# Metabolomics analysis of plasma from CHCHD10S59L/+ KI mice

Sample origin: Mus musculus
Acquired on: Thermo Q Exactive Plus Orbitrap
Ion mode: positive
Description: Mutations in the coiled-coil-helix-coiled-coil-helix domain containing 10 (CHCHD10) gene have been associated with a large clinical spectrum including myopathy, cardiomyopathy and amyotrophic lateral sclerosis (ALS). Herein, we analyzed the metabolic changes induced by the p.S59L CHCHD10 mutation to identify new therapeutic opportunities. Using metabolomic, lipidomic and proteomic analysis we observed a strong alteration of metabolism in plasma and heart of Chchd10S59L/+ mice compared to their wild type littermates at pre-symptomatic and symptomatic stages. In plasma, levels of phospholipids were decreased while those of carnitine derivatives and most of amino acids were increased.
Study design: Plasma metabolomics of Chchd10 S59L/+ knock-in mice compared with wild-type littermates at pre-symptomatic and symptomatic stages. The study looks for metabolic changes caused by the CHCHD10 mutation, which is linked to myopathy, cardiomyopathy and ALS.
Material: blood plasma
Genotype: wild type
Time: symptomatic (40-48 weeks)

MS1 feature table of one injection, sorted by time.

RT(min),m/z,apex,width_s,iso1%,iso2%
5.22,321.128,1.8e6,18,17,-
5.22,242.176,6.1e5,7,13,-
5.22,319.151,3.2e5,2,-,-
5.22,699.374,2.6e5,11,-,-
5.22,471.797,2.5e5,2,-,-
5.24,296.259,5.1e5,1,19,-
5.24,289.101,3.1e5,6,19,-
5.24,530.349,3.0e5,2,-,-
5.24,300.193,2.7e5,8,-,-
5.24,280.264,2.6e5,1,-,-
5.25,141.959,4.9e5,61,-,-
5.25,271.202,2.7e5,13,-,-
5.27,370.296,9.9e5,6,24,-
5.29,564.361,3.7e5,7,-,-
5.31,130.159,5.9e5,94,-,-
5.31,267.146,5.7e5,7,15,-
5.32,59.061,3.6e5,21,-,-
5.33,372.312,1.5e6,6,23,4
5.33,174.149,4.5e5,6,11,-
5.35,99.092,3.2e5,7,-,-
5.36,325.249,9.2e5,1,17,-
5.36,143.082,6.0e5,1,-,-
5.36,170.118,5.8e5,1,-,-
5.36,296.259,5.3e5,1,-,-
5.36,231.098,3.9e5,1,-,-
5.36,173.092,3.6e5,1,-,-
5.36,305.135,3.5e5,1,-,-
5.36,157.097,3.4e5,1,-,-
5.36,113.071,3.2e5,1,-,-
5.36,203.103,3.0e5,1,-,-
5.36,171.077,3.0e5,1,-,-
5.36,153.066,2.6e5,2,-,-
5.36,189.087,2.6e5,1,-,-
5.36,201.087,2.5e5,1,-,-
5.36,530.349,2.3e5,1,-,-
5.38,102.128,7.0e5,8,-,-
5.38,116.082,4.5e5,6,-,-
5.38,368.281,2.8e5,5,-,-
5.39,275.143,3.8e5,17,-,-
5.39,346.223,2.5e5,5,-,-
5.40,100.076,4.4e5,93,-,-
5.43,297.182,4.2e5,5,-,-
5.45,342.140,1.3e6,2,15,-
5.45,143.082,8.8e5,1,-,-
5.45,189.087,4.7e5,2,-,-
5.45,203.103,4.5e5,1,-,-
5.45,173.093,3.7e5,2,-,-
5.45,171.077,3.7e5,1,-,-
5.45,180.087,3.6e5,2,-,-
5.45,305.135,3.1e5,2,-,-
5.45,231.098,3.1e5,2,-,-
5.45,157.097,3.0e5,1,-,-
5.45,99.056,2.3e5,3,-,-
5.46,252.160,2.3e5,6,21,21
5.46,182.986,9.5e5,205,-,-
5.48,115.124,3.0e5,120,-,-
5.52,143.082,6.9e5,1,-,-
5.52,170.118,5.4e5,1,-,-
5.52,113.071,4.1e5,1,-,-
5.52,81.046,3.6e5,8,-,-
5.52,359.190,3.5e5,4,26,36
5.52,231.098,3.3e5,1,-,-
5.52,157.097,2.8e5,1,-,-
5.52,189.087,2.7e5,1,-,-
5.52,134.118,1.0e6,7,7,-
5.54,124.087,4.6e5,180,-,-
5.56,267.117,5.4e5,4,13,-
5.56,192.123,3.5e5,5,9,-
5.56,300.193,2.7e5,7,19,-
5.58,494.813,4.3e5,1,-,-
5.58,173.093,3.9e5,1,-,-
5.58,203.103,3.7e5,1,-,-
5.58,171.077,3.2e5,1,-,-
5.58,305.135,2.6e5,3,-,-
5.59,86.097,4.1e5,2,-,-
5.59,321.218,3.5e5,6,17,-
5.59,160.108,2.4e5,5,-,-
5.61,86.097,5.6e5,6,-,-
5.61,192.160,4.3e5,7,-,-
5.61,136.112,5.3e5,34,-,-
5.62,344.280,4.9e5,5,25,-
5.63,143.082,6.3e5,1,-,-
5.63,173.092,3.0e5,1,-,-
5.63,231.098,2.5e5,1,-,-
5.63,157.098,2.3e5,3,-,-
5.64,167.093,5.6e5,1,-,-
5.66,74.061,7.8e5,46,-,-
5.66,494.813,3.0e5,2,-,-
5.66,296.259,2.8e5,1,12,-
5.66,471.797,2.5e5,1,-,-
5.66,203.103,2.3e5,3,-,-
5.67,85.077,2.3e5,7,-,-
5.71,221.093,4.9e5,5,-,-
5.73,114.092,5.7e5,24,-,-
5.73,315.229,2.3e5,5,-,-
5.75,189.087,2.7e5,2,-,-
5.75,471.797,2.4e5,5,-,-
5.76,236.939,2.3e5,35,-,-
5.77,172.120,2.4e5,6,-,-
5.77,174.124,3.9e5,5,-,-
